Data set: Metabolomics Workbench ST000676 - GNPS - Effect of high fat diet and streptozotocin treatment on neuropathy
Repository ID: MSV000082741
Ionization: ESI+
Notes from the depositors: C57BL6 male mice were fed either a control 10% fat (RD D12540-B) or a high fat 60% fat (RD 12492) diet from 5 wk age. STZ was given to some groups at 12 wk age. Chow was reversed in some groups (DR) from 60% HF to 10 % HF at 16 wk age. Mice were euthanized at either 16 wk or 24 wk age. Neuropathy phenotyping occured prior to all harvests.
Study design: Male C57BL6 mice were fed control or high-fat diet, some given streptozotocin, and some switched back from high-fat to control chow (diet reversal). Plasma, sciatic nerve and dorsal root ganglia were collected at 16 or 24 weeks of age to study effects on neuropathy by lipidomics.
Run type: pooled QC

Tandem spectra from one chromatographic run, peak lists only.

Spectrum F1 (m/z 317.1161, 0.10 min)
m/z 317.117 100.0; 256.964 48.6; 98.976 4.3; 214.957 4.1; 257.969 3.3; 257.242 2.8; 256.939 2.4; 254.213 2.3; 300.193 2.3; 298.880 2.0

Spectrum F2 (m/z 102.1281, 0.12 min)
m/z 60.046 100.0; 102.126 62.5; 60.083 15.1

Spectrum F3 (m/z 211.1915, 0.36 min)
m/z 88.111 100.0; 151.071 14.7; 193.082 9.9; 165.087 9.6; 149.058 6.7; 165.056 6.2; 193.122 5.3

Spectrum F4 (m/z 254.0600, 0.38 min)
m/z 254.063 100.0; 112.895 55.0; 156.039 54.0; 219.104 35.5; 156.009 29.0; 140.064 24.8; 96.923 22.9; 145.099 21.6; 195.104 19.5; 108.043 17.6

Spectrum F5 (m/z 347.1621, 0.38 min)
m/z 166.950 100.0; 112.895 32.0; 114.894 31.2; 347.159 24.8; 264.926 20.2; 270.826 11.7; 136.939 8.6; 272.823 8.4; 248.781 7.7; 315.132 7.6

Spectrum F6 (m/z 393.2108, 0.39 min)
m/z 294.873 100.0; 114.893 57.9; 112.895 31.7; 292.877 16.8; 136.940 12.5; 252.856 6.8; 294.928 5.7; 276.899 4.2; 138.937 4.1

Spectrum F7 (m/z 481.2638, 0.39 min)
m/z 136.940 100.0; 316.921 79.7; 218.943 76.0; 300.946 70.3; 234.917 21.0; 382.949 18.7; 398.923 13.1; 284.971 7.8; 202.969 6.9

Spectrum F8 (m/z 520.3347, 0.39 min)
m/z 520.330 100.0; 503.304 36.8; 292.877 22.3; 294.870 18.4; 112.895 17.0; 242.000 16.7; 310.847 14.3; 166.949 13.1; 324.889 12.4; 421.974 11.2

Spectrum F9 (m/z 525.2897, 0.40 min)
m/z 278.899 100.0; 442.904 70.8; 114.893 53.2; 136.940 34.6; 112.896 32.2; 262.923 31.9; 292.880 26.6; 360.964 25.8; 426.928 25.5; 426.771 18.5

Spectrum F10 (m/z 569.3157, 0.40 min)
m/z 307.013 100.0; 471.015 38.0; 292.874 24.0; 112.896 18.5; 486.988 18.5; 389.013 18.4; 166.952 15.1; 404.999 13.3; 136.941 13.1; 471.041 12.9

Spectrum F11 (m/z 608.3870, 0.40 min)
m/z 510.932 100.0; 346.934 60.2; 166.949 55.1; 526.227 53.9; 330.953 48.7; 292.876 45.0; 218.941 44.8; 608.382 44.8; 316.922 43.6; 234.917 41.5

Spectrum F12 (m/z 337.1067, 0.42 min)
m/z 337.107 100.0; 138.939 26.4; 238.915 18.3; 236.916 17.1; 136.940 7.2; 140.937 7.0
